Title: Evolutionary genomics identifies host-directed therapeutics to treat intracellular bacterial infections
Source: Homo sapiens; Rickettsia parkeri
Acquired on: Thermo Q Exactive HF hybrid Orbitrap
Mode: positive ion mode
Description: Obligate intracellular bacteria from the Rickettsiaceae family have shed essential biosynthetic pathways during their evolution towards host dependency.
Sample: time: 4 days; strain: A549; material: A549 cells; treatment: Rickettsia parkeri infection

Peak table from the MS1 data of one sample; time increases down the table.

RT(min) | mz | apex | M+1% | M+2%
3.26 | 365.3026 | 7.8e5 | 27 | -
3.28 | 536.3723 | 1.1e6 | 30 | -
3.29 | 604.4342 | 1.0e6 | 37 | 8
3.31 | 536.4079 | 5.7e6 | 30 | -
3.32 | 558.3897 | 1.3e6 | 31 | -
3.33 | 742.5361 | 3.3e6 | 47 | 11
3.33 | 576.4181 | 2.3e6 | 32 | -
3.33 | 590.4337 | 1.5e6 | 38 | -
3.33 | 489.3133 | 1.4e6 | 32 | -
3.33 | 740.5203 | 9.6e5 | 49 | -
3.33 | 534.3714 | 9.2e5 | 28 | -
3.33 | 236.1678 | 9.0e5 | 10 | -
3.34 | 720.5541 | 7.3e6 | 45 | 10
3.34 | 538.4237 | 4.1e6 | 32 | 4
3.34 | 718.5382 | 1.4e6 | 51 | -
3.34 | 560.4057 | 1.3e6 | 32 | -
3.34 | 770.5696 | 1.1e6 | 48 | -
3.35 | 748.5491 | 3.0e6 | 48 | 13
3.38 | 356.3523 | 2.3e6 | 24 | -
3.39 | 516.3430 | 2.8e6 | 29 | -
3.39 | 538.3248 | 1.4e6 | 30 | -
3.39 | 628.1952 | 1.1e6 | 55 | 35
3.41 | 367.3360 | 1.7e6 | 29 | -
3.46 | 401.3415 | 8.9e5 | 26 | -
3.47 | 782.5697 | 9.2e5 | 53 | -
3.47 | 681.4949 | 7.9e5 | 87 | -
3.48 | 659.4817 | 1.2e6 | 74 | -
3.50 | 732.5538 | 2.7e6 | 42 | -
3.50 | 637.4681 | 2.1e6 | 57 | -
3.50 | 784.5843 | 2.0e6 | 65 | -
3.51 | 734.5690 | 9.5e6 | 44 | 11
3.51 | 756.5509 | 1.1e6 | 49 | -
3.51 | 746.5331 | 7.6e5 | 57 | -
3.52 | 429.2401 | 8.4e6 | 25 | 7
3.52 | 422.3262 | 5.7e6 | 29 | -
3.52 | 450.3576 | 4.2e6 | 29 | -
3.52 | 279.1589 | 2.7e6 | 15 | -
3.52 | 615.4550 | 2.4e6 | 81 | -
3.52 | 449.3372 | 2.3e6 | 21 | -
3.52 | 435.3217 | 1.7e6 | - | -
3.52 | 798.5893 | 1.4e6 | 45 | -
3.52 | 261.1485 | 1.1e6 | - | -
3.52 | 454.2927 | 3.3e6 | 32 | -
3.52 | 593.4422 | 3.0e6 | 67 | -
3.52 | 441.3548 | 2.4e6 | 29 | -
3.52 | 778.5234 | 7.7e5 | - | -
3.53 | 301.7954 | 1.2e6 | - | -
3.53 | 722.5319 | 8.2e5 | 44 | -
3.54 | 571.4292 | 2.7e6 | 55 | -
3.54 | 371.3155 | 1.0e6 | - | -
3.55 | 549.4162 | 2.2e6 | 64 | -
3.55 | 740.5225 | 8.2e5 | 45 | -
3.57 | 527.4032 | 1.6e6 | 63 | -
3.59 | 505.3901 | 1.2e6 | 54 | -
3.61 | 748.5492 | 3.5e6 | 43 | -
3.62 | 632.4658 | 2.0e6 | 34 | 7
3.63 | 580.4344 | 1.4e6 | 43 | 7
3.63 | 368.4253 | 5.3e6 | 28 | 3
3.66 | 606.4499 | 6.3e6 | 38 | 9
3.66 | 748.5858 | 2.4e6 | 45 | 11
3.69 | 538.3872 | 1.6e6 | 30 | 5
3.69 | 784.5130 | 1.1e6 | 45 | -
3.72 | 647.5122 | 6.3e6 | 39 | 10
3.72 | 683.3135 | 1.1e6 | 33 | -
3.73 | 632.4649 | 7.8e6 | 37 | 10
3.73 | 385.2734 | 6.7e6 | 27 | 4
3.73 | 889.4988 | 6.3e6 | 55 | 18
3.73 | 564.4024 | 3.1e6 | 32 | 6
3.73 | 774.5642 | 2.9e6 | 48 | -
3.73 | 867.5169 | 2.9e6 | 59 | 20
3.73 | 784.5846 | 1.9e6 | 46 | -
3.73 | 912.5742 | 1.5e6 | 58 | 18
3.73 | 968.6374 | 1.5e6 | 60 | 16
3.73 | 911.4808 | 1.4e6 | 54 | 18
3.73 | 772.5484 | 1.3e6 | 46 | -
3.73 | 954.6220 | 1.2e6 | 51 | 18
3.74 | 732.5532 | 8.7e5 | 42 | -
3.74 | 610.4081 | 7.9e5 | 32 | -
3.75 | 722.5331 | 2.3e6 | 42 | 12
3.77 | 810.5281 | 8.5e6 | 53 | 16
3.77 | 734.5693 | 4.1e6 | 45 | -
3.77 | 786.6004 | 2.5e6 | 53 | 12
3.77 | 815.4834 | 2.4e6 | 50 | 17
3.77 | 793.5015 | 1.3e6 | 44 | 13
3.77 | 837.4654 | 9.8e5 | 41 | 17
3.77 | 702.2137 | 8.3e5 | 72 | 49
3.78 | 736.5846 | 4.2e6 | 47 | 11
3.78 | 756.5514 | 7.6e5 | 46 | -
3.79 | 338.3415 | 1.1e7 | 22 | 3
3.79 | 675.6762 | 4.8e6 | 48 | 13
3.79 | 360.3234 | 2.1e6 | 25 | -
3.79 | 750.5630 | 1.5e6 | 48 | 13
3.79 | 419.3155 | 1.2e6 | - | -
3.79 | 236.1676 | 9.4e5 | 13 | -
3.79 | 536.4440 | 2.2e6 | 31 | 8
3.79 | 758.5686 | 2.2e6 | 47 | -
3.79 | 700.4912 | 1.2e6 | 44 | -
3.80 | 760.5850 | 9.5e6 | 47 | -
3.80 | 695.5100 | 2.6e6 | 42 | 12
3.80 | 564.4389 | 2.3e6 | 42 | -
3.80 | 782.5674 | 1.9e6 | 47 | -
3.80 | 311.2578 | 1.4e6 | - | -
3.81 | 810.5969 | 8.3e5 | 59 | -
3.81 | 441.2975 | 8.0e5 | 21 | -
3.82 | 762.5641 | 1.1e6 | 50 | 15
3.82 | 650.4757 | 5.1e6 | 39 | 9
3.83 | 749.5523 | 1.9e6 | - | -
3.85 | 762.6005 | 9.5e6 | 46 | 12
3.85 | 886.5593 | 1.4e6 | 58 | 23
3.85 | 722.5339 | 9.3e5 | 38 | -
3.86 | 776.5799 | 5.7e6 | 43 | 12
3.86 | 736.5133 | 1.4e6 | 43 | 14
3.88 | 566.4547 | 8.1e6 | 35 | 7
3.88 | 860.5439 | 2.1e6 | 52 | -
3.88 | 862.5578 | 1.4e6 | 42 | -
3.88 | 836.5440 | 9.4e6 | 50 | 16
3.88 | 841.4992 | 2.2e6 | 50 | 19
3.88 | 819.5176 | 1.1e6 | 44 | 13
3.88 | 863.4818 | 7.6e5 | 50 | -
3.89 | 592.4705 | 1.1e6 | 37 | -
3.90 | 748.5491 | 4.3e6 | - | -
3.90 | 337.2735 | 1.3e6 | 22 | -
3.90 | 384.3836 | 2.7e6 | 25 | -
3.90 | 806.5546 | 2.1e6 | 45 | 11
3.90 | 620.4655 | 8.4e5 | 42 | -
3.92 | 522.3922 | 2.3e6 | 30 | -
3.92 | 698.4737 | 1.1e6 | - | -
3.93 | 767.4835 | 7.9e5 | 38 | 22
3.96 | 547.4719 | 1.1e6 | 40 | -
3.97 | 661.5279 | 7.9e6 | 39 | 9
3.97 | 762.6001 | 4.1e6 | - | -
3.97 | 750.5638 | 2.6e6 | 42 | -
3.97 | 824.5299 | 2.5e6 | 46 | 13
3.99 | 886.5592 | 1.1e7 | 59 | 18
3.99 | 802.5952 | 3.0e6 | 51 | -
3.99 | 786.6001 | 2.3e6 | 51 | -
3.99 | 762.5293 | 2.3e6 | 53 | -
3.99 | 891.5143 | 2.1e6 | 48 | 16
3.99 | 385.2734 | 1.7e6 | 30 | -
3.99 | 387.2893 | 1.1e6 | 26 | -
3.99 | 699.5440 | 1.0e6 | 41 | -
3.99 | 869.5321 | 1.0e6 | 43 | 21
3.99 | 745.5009 | 7.9e5 | - | -
3.99 | 784.5484 | 1.2e6 | 53 | -
4.02 | 862.5592 | 3.9e6 | 55 | 19
4.02 | 874.5462 | 1.1e6 | 55 | -
4.02 | 867.5143 | 7.8e5 | 47 | -
4.02 | 934.6401 | 1.2e6 | 63 | 21
4.02 | 804.6078 | 9.8e5 | 43 | 14
4.02 | 774.2809 | 9.6e5 | 28 | -
4.02 | 706.4654 | 8.6e5 | 38 | -
4.02 | 536.5040 | 8.5e5 | 33 | -
4.03 | 436.4147 | 9.6e5 | 30 | -
4.05 | 798.5624 | 4.2e6 | 53 | -
4.05 | 788.6155 | 3.5e6 | 48 | 10
4.05 | 750.5641 | 2.2e6 | 49 | 11
4.05 | 726.5069 | 1.8e6 | 49 | -
4.05 | 724.4888 | 3.5e6 | 41 | -
4.05 | 775.5679 | 1.9e6 | - | -
4.05 | 719.5699 | 1.7e6 | 50 | -
4.05 | 772.5503 | 1.3e6 | 46 | -
4.05 | 834.6322 | 8.8e5 | 46 | -
4.06 | 698.4735 | 9.5e5 | 45 | -
4.07 | 788.5443 | 2.3e6 | 50 | -
4.07 | 774.5644 | 4.4e6 | - | -
4.07 | 687.5435 | 2.3e6 | 49 | 11
4.07 | 664.4910 | 1.1e6 | 39 | -
4.08 | 691.5387 | 1.1e6 | 37 | 14
4.10 | 636.4959 | 1.0e6 | 40 | -
4.11 | 812.5434 | 9.2e6 | 47 | -
4.11 | 817.4985 | 1.5e6 | 52 | 19
4.11 | 313.2733 | 1.4e6 | 16 | -
4.11 | 736.5118 | 1.1e6 | 47 | -
4.11 | 547.4718 | 9.2e5 | 37 | -
4.11 | 708.5531 | 7.7e5 | 44 | -
4.12 | 752.5220 | 7.0e6 | 43 | -
4.12 | 760.5554 | 1.3e6 | - | -
4.12 | 795.5164 | 1.3e6 | 55 | 17
4.12 | 739.3761 | 8.1e5 | 38 | -
4.13 | 711.3444 | 1.7e6 | 36 | -
4.13 | 888.5745 | 1.5e6 | 53 | 21
4.14 | 1378.7816 | 2.6e6 | 69 | 39
4.14 | 538.4829 | 1.8e6 | 40 | -
4.14 | 512.4672 | 1.3e6 | 29 | -
4.15 | 1373.8257 | 3.0e6 | 83 | 33
4.16 | 1356.7992 | 4.7e6 | 74 | 29
4.16 | 732.4808 | 1.5e6 | 59 | -
4.17 | 738.5285 | 3.3e6 | 41 | 44
4.17 | 580.4699 | 3.2e6 | 37 | -
4.17 | 784.5845 | 1.5e6 | 45 | -
4.17 | 732.5551 | 1.2e6 | 52 | -
4.17 | 656.4621 | 9.1e5 | 32 | -
4.18 | 717.5539 | 7.9e6 | 44 | 11
4.18 | 662.5115 | 4.9e6 | 38 | -
4.18 | 800.5792 | 3.2e6 | 52 | -
4.18 | 762.5997 | 2.3e6 | 53 | -
4.18 | 721.5011 | 1.4e6 | 61 | -
4.18 | 810.6000 | 1.2e6 | 50 | -
4.18 | 812.6141 | 1.2e6 | 48 | -
4.18 | 852.5741 | 8.1e5 | 64 | -
4.19 | 339.2889 | 8.7e6 | 23 | -
4.19 | 385.2733 | 8.7e6 | 24 | -
4.19 | 821.5322 | 8.6e6 | 47 | 19
4.19 | 780.5402 | 7.6e6 | 37 | 6
4.19 | 843.5138 | 5.3e6 | 47 | 20
4.19 | 866.5902 | 4.0e6 | 53 | 17
4.19 | 922.6527 | 2.4e6 | 70 | 21
4.19 | 879.5847 | 9.4e5 | 58 | -
4.19 | 363.2889 | 8.7e5 | - | -
4.19 | 1549.0469 | 3.5e6 | 86 | 40
4.19 | 908.6371 | 2.6e6 | 59 | -
4.19 | 803.5202 | 1.7e6 | 60 | -
4.19 | 392.2278 | 1.6e6 | - | -
4.19 | 1523.0303 | 1.6e6 | 78 | 44
4.19 | 1175.7021 | 1.6e6 | 57 | 26
4.19 | 942.6062 | 1.1e6 | 51 | -
4.19 | 700.4911 | 1.1e6 | 61 | -
4.20 | 764.6154 | 2.2e6 | 51 | 14
4.20 | 1170.7471 | 1.4e6 | 72 | 30
4.20 | 814.6299 | 1.0e6 | 76 | 31
4.20 | 786.6017 | 1.0e6 | 67 | -
4.21 | 660.4957 | 1.4e6 | 42 | -
4.21 | 569.5143 | 9.8e5 | - | -
4.22 | 734.5682 | 2.0e6 | 47 | -
4.22 | 788.6159 | 4.2e6 | 54 | -
4.22 | 712.5263 | 2.6e6 | 54 | 12
4.22 | 746.5334 | 9.3e5 | - | -
4.22 | 1430.0196 | 8.7e5 | 59 | -
4.23 | 828.6107 | 1.8e6 | 40 | 23
4.23 | 808.5847 | 1.1e6 | 48 | -
4.23 | 1518.0495 | 8.2e5 | 134 | -
4.24 | 778.5940 | 4.9e6 | 35 | 13
4.24 | 1496.0687 | 1.9e6 | 106 | 60
4.24 | 676.6011 | 1.2e6 | - | -
4.24 | 772.5507 | 8.9e5 | - | -
4.25 | 1350.0799 | 7.7e6 | 82 | 37
4.25 | 786.5702 | 2.3e6 | 43 | -
4.25 | 311.2577 | 2.2e6 | 33 | -
4.25 | 1377.0423 | 2.1e6 | 73 | 34
4.25 | 675.2337 | 1.5e6 | 37 | -
4.25 | 675.8739 | 1.5e6 | 46 | -
4.25 | 1422.0507 | 1.5e6 | 88 | -
4.25 | 733.5967 | 1.3e6 | 47 | -
4.25 | 749.5532 | 8.2e5 | - | -
4.25 | 686.5111 | 7.6e5 | - | -
4.25 | 1403.0594 | 4.5e6 | 86 | 37
4.25 | 807.5574 | 1.5e6 | - | -
4.25 | 1453.0718 | 9.7e5 | 104 | -
4.26 | 750.5052 | 2.4e6 | 54 | -
4.26 | 675.8658 | 1.5e6 | - | -
4.26 | 1444.0343 | 1.3e6 | 57 | -
4.27 | 566.4182 | 5.5e6 | 32 | 9
4.27 | 747.5163 | 4.1e6 | - | -
4.27 | 301.7964 | 1.8e6 | - | -
4.28 | 592.4339 | 1.9e6 | 46 | -
4.28 | 864.5745 | 8.6e6 | 48 | -
4.28 | 790.6309 | 3.5e6 | 51 | 14
4.28 | 784.5850 | 2.0e6 | 56 | -
4.28 | 828.5531 | 1.5e6 | 61 | 39
4.28 | 726.5429 | 1.0e6 | - | -
4.28 | 537.4865 | 8.7e5 | - | -
4.29 | 365.3048 | 1.4e6 | - | -
4.29 | 847.5473 | 1.3e6 | 48 | -
4.29 | 769.4993 | 1.3e6 | 41 | -
4.29 | 879.5724 | 8.8e5 | - | -
4.30 | 888.5735 | 1.6e6 | 60 | 26
4.30 | 801.6474 | 1.0e6 | 56 | -
4.30 | 800.5193 | 7.7e5 | - | -
4.31 | 850.5439 | 5.5e6 | 50 | 15
4.31 | 900.5590 | 3.3e6 | 68 | 24
4.31 | 573.4877 | 2.2e6 | 47 | -
4.31 | 758.4967 | 2.1e6 | - | -
4.31 | 826.5940 | 2.0e6 | 48 | -
4.31 | 760.5857 | 1.7e6 | - | -
4.31 | 686.4747 | 1.6e6 | - | -
4.31 | 833.5174 | 1.3e6 | - | -
4.32 | 736.5583 | 5.5e6 | 38 | -
4.32 | 736.4911 | 4.4e6 | 56 | 20
4.32 | 748.5183 | 2.0e6 | - | -
4.32 | 678.1727 | 1.7e6 | - | -
4.32 | 758.5698 | 1.5e6 | 54 | -
4.32 | 1454.0762 | 1.3e6 | - | -
4.32 | 1425.0153 | 1.3e6 | 114 | 54
4.32 | 765.6129 | 1.3e6 | - | -
4.33 | 1406.0199 | 7.7e6 | 79 | -
4.33 | 1429.0717 | 3.0e6 | 71 | 42
4.33 | 1456.0327 | 2.5e6 | 100 | -
4.33 | 677.4921 | 2.1e6 | - | -
4.33 | 1482.1157 | 1.8e6 | 77 | -
4.33 | 1394.0217 | 1.5e6 | 86 | -
4.33 | 1448.0693 | 9.9e5 | - | -
4.33 | 716.4637 | 8.8e5 | - | -
4.33 | 678.8295 | 2.1e6 | 39 | -
4.33 | 722.5415 | 1.5e6 | - | -
4.33 | 759.5000 | 1.1e6 | - | -
4.34 | 688.5262 | 3.8e6 | 50 | -
4.34 | 1455.0871 | 2.9e6 | - | -
4.34 | 1479.0844 | 1.2e6 | 125 | -
4.34 | 779.6282 | 1.0e6 | - | -
4.34 | 1428.0611 | 1.0e6 | - | -
4.34 | 436.2542 | 8.6e5 | - | -
4.34 | 1451.0321 | 7.9e5 | - | -
4.34 | 1537.0340 | 7.8e5 | - | -
4.35 | 750.5646 | 1.1e7 | 43 | 12
4.35 | 1402.1133 | 6.4e6 | 86 | 41
4.36 | 723.5414 | 1.0e7 | 47 | 11
4.36 | 701.2289 | 1.6e6 | - | -
4.36 | 841.5791 | 1.2e6 | - | -
4.36 | 1474.0856 | 9.7e5 | - | -
4.36 | 832.5692 | 8.9e5 | - | -
4.36 | 1482.0483 | 1.8e6 | 113 | -
4.36 | 1456.0977 | 1.5e6 | - | -
4.36 | 801.6479 | 1.3e6 | - | -
4.37 | 802.5947 | 4.6e6 | 43 | -
4.37 | 650.5117 | 4.5e6 | 39 | -
4.37 | 662.5126 | 1.9e6 | - | -
4.37 | 732.5528 | 9.4e5 | - | -
4.37 | 708.4792 | 9.4e5 | - | -
4.38 | 649.5179 | 1.1e6 | - | -
4.39 | 926.5742 | 4.5e6 | 62 | -
4.39 | 1382.0204 | 4.4e6 | 115 | 46
4.39 | 429.3726 | 1.7e6 | - | -
4.39 | 348.2015 | 1.7e6 | - | -
4.39 | 776.5186 | 1.6e6 | - | -
4.39 | 826.5430 | 7.2e6 | 44 | -
4.39 | 773.5308 | 4.5e6 | 42 | -
4.39 | 337.2733 | 3.9e6 | 30 | -
4.39 | 1405.0727 | 3.5e6 | 97 | -
4.39 | 809.5158 | 3.1e6 | 39 | -
4.39 | 808.5112 | 2.4e6 | - | -
4.40 | 1508.0677 | 6.3e6 | 84 | -
4.40 | 748.5548 | 2.0e6 | - | -
4.40 | 1501.0463 | 1.4e6 | 90 | -
4.40 | 742.4791 | 1.1e6 | - | -
4.41 | 1432.0347 | 5.0e6 | 90 | -
4.41 | 814.5583 | 4.1e6 | 51 | -
4.41 | 1420.0366 | 3.2e6 | 59 | -
4.41 | 715.5113 | 2.3e6 | 75 | -
4.41 | 786.5998 | 9.2e5 | - | -
4.42 | 1477.0476 | 4.4e6 | 93 | 51
4.42 | 738.5426 | 1.8e6 | - | -
4.42 | 1431.0188 | 1.7e6 | - | -
4.42 | 352.2540 | 1.1e6 | - | -
4.42 | 352.2648 | 8.9e5 | - | -
4.42 | 704.1799 | 5.0e6 | 54 | -
4.42 | 1539.0478 | 4.9e6 | 73 | 49
4.42 | 704.8448 | 2.6e6 | 102 | -
4.42 | 431.3517 | 2.2e6 | - | -
4.42 | 806.6477 | 1.5e6 | - | -
4.42 | 352.0029 | 1.2e6 | - | -
4.42 | 705.8499 | 1.2e6 | - | -
4.42 | 352.0142 | 1.0e6 | - | -
4.43 | 1563.0465 | 5.3e6 | 72 | -
4.43 | 301.7971 | 3.8e6 | - | -
4.43 | 879.5689 | 1.7e6 | - | -
4.43 | 830.6270 | 1.1e6 | - | -
4.43 | 1560.0866 | 7.8e5 | - | -
4.44 | 599.5037 | 9.0e6 | 52 | -
4.44 | 704.8820 | 2.1e6 | 71 | -
4.44 | 1381.0684 | 1.5e6 | - | -
4.44 | 762.5725 | 7.0e6 | 45 | -
4.44 | 859.5333 | 6.3e6 | 63 | -
4.44 | 791.6260 | 2.2e6 | 61 | -
4.44 | 734.5713 | 2.0e6 | - | -
4.44 | 814.6302 | 1.1e6 | - | -
4.44 | 712.5251 | 1.0e6 | - | -
4.45 | 835.5336 | 8.8e6 | 45 | -
4.45 | 676.5254 | 5.4e6 | - | -
4.45 | 834.5279 | 2.0e6 | - | -
4.45 | 808.5702 | 2.0e6 | - | -
4.45 | 1446.0521 | 1.7e6 | - | -
4.46 | 301.7936 | 7.3e6 | - | -
4.46 | 764.5564 | 2.7e6 | - | -
4.47 | 594.4848 | 6.0e6 | 38 | -
4.47 | 622.4794 | 2.1e6 | - | -
4.47 | 727.5760 | 1.4e6 | - | -
4.47 | 712.4921 | 1.2e6 | - | -
4.47 | 1565.0594 | 2.7e6 | - | -
4.47 | 1407.0810 | 2.4e6 | - | -
4.47 | 726.5412 | 2.0e6 | - | -
4.48 | 885.5478 | 1.0e7 | 58 | -
4.48 | 426.4303 | 5.9e6 | - | -
4.48 | 805.6439 | 2.2e6 | - | -
4.48 | 1431.0869 | 1.9e6 | - | -
4.48 | 765.5595 | 1.3e6 | - | -
4.49 | 301.7975 | 6.4e6 | - | -
4.49 | 785.5150 | 2.8e6 | - | -
4.49 | 672.5394 | 2.0e6 | - | -
4.49 | 709.7751 | 1.7e6 | - | -
4.50 | 730.4397 | 2.5e6 | - | -
4.50 | 704.8162 | 1.5e6 | - | -
4.50 | 358.5074 | 1.5e6 | - | -
4.50 | 1589.0633 | 6.3e6 | 84 | 45
4.50 | 1439.0142 | 2.7e6 | - | -
4.50 | 387.2889 | 1.6e6 | - | -
4.51 | 784.5124 | 7.5e6 | - | -
4.51 | 704.5802 | 7.1e6 | - | -
4.51 | 887.5548 | 2.2e6 | - | -
4.52 | 1464.0215 | 4.0e6 | - | -
4.52 | 1528.0648 | 2.3e6 | 106 | -
